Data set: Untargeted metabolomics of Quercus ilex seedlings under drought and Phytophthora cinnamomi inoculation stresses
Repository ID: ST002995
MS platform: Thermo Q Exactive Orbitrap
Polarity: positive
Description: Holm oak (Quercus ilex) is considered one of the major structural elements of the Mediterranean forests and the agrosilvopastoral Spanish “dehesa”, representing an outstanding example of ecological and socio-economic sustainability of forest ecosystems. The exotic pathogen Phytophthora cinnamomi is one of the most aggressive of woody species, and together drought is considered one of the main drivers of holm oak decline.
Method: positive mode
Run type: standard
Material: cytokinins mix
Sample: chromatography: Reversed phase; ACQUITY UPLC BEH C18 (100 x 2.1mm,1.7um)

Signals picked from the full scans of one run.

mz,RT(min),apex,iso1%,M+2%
334.235,8.60,3.4e5,-,-
169.086,8.60,2.0e5,-,-
127.111,8.60,1.8e5,-,-
373.206,8.60,1.3e5,-,-
129.127,8.62,9.0e5,-,-
181.122,8.62,2.3e5,-,-
153.054,8.62,2.3e5,-,-
291.193,8.62,1.9e5,-,-
121.101,8.62,1.7e5,-,-
335.219,8.62,1.7e5,-,-
340.893,8.62,1.3e5,-,-
190.979,8.62,1.2e5,-,-
111.117,8.63,8.7e5,-,-
217.180,8.63,3.7e5,-,-
237.182,8.63,3.3e5,-,-
109.064,8.63,2.1e5,-,-
199.169,8.64,1.3e6,-,-
207.135,8.64,1.4e5,-,-
109.076,8.64,1.4e5,-,-
531.311,8.66,5.7e5,-,-
107.001,8.66,1.9e5,-,-
143.070,8.66,1.7e5,-,-
251.161,8.67,6.9e5,-,-
229.180,8.67,2.6e5,-,-
100.112,8.67,1.9e5,-,-
235.010,8.67,1.4e5,-,-
128.019,8.67,1.3e5,-,-
172.169,8.68,9.9e5,-,-
194.151,8.68,4.9e5,-,-
183.101,8.68,2.1e5,-,-
130.086,8.68,1.4e5,-,-
273.109,8.70,5.3e5,-,-
109.064,8.70,2.6e5,-,-
171.102,8.70,1.7e5,-,-
113.023,8.70,1.4e5,-,-
392.287,8.70,1.2e5,-,-
274.274,8.71,6.9e5,-,-
293.172,8.71,1.8e5,-,-
121.065,8.71,1.7e5,-,-
94.065,8.73,2.2e5,-,-
136.076,8.73,1.6e5,-,-
236.907,8.73,1.4e5,-,-
414.269,8.73,1.4e5,-,-
133.959,8.73,1.3e5,-,-
227.089,8.74,1.3e5,-,-
209.152,8.74,1.2e5,-,-
197.154,8.75,4.1e5,-,-
227.956,8.75,1.5e5,-,-
193.143,8.75,1.4e5,-,-
334.235,8.77,3.5e5,-,-
291.193,8.77,1.8e5,-,-
227.162,8.77,1.7e5,-,-
167.068,8.77,1.3e5,-,-
70.048,8.77,1.2e5,-,-
251.125,8.78,5.7e5,-,-
274.154,8.78,3.8e5,-,-
109.063,8.78,2.4e5,-,-
185.106,8.79,1.6e5,-,-
311.219,8.79,1.5e5,-,-
185.153,8.81,5.8e5,-,-
308.207,8.81,3.7e5,-,-
167.143,8.81,3.1e5,-,-
127.075,8.81,2.6e5,-,-
143.069,8.81,1.8e5,-,-
109.076,8.81,1.5e5,-,-
164.001,8.81,1.1e5,-,-
256.263,8.83,1.2e5,-,-
160.045,8.85,1.7e5,-,-
148.002,8.85,1.6e5,-,-
335.219,8.85,1.4e5,-,-
218.994,8.86,2.0e5,-,-
131.070,8.86,1.7e5,-,-
367.245,8.87,1.7e5,-,-
279.193,8.89,2.4e5,-,-
111.055,8.89,1.5e5,-,-
169.047,8.89,1.4e5,-,-
201.148,8.89,1.4e5,-,-
190.979,8.89,1.2e5,-,-
186.221,8.90,4.2e5,-,-
115.039,8.90,1.6e5,-,-
216.085,8.90,1.5e5,-,-
154.047,8.90,1.3e5,-,-
120.019,8.90,1.2e5,-,-
109.064,8.91,2.4e5,-,-
143.070,8.91,1.6e5,-,-
149.972,8.91,1.6e5,-,-
249.182,8.93,1.2e6,-,-
331.188,8.93,6.3e5,-,-
670.373,8.93,2.4e5,-,-
221.117,8.93,2.3e5,-,-
229.179,8.93,1.8e5,-,-
325.234,8.93,1.7e5,-,-
223.130,8.93,1.6e5,-,-
270.910,8.93,1.3e5,-,-
299.161,8.94,4.3e5,-,-
283.188,8.94,4.0e5,-,-
290.209,8.94,2.2e5,-,-
209.078,8.94,1.7e5,-,-
209.154,8.95,2.3e5,-,-
103.075,8.97,9.9e5,-,-
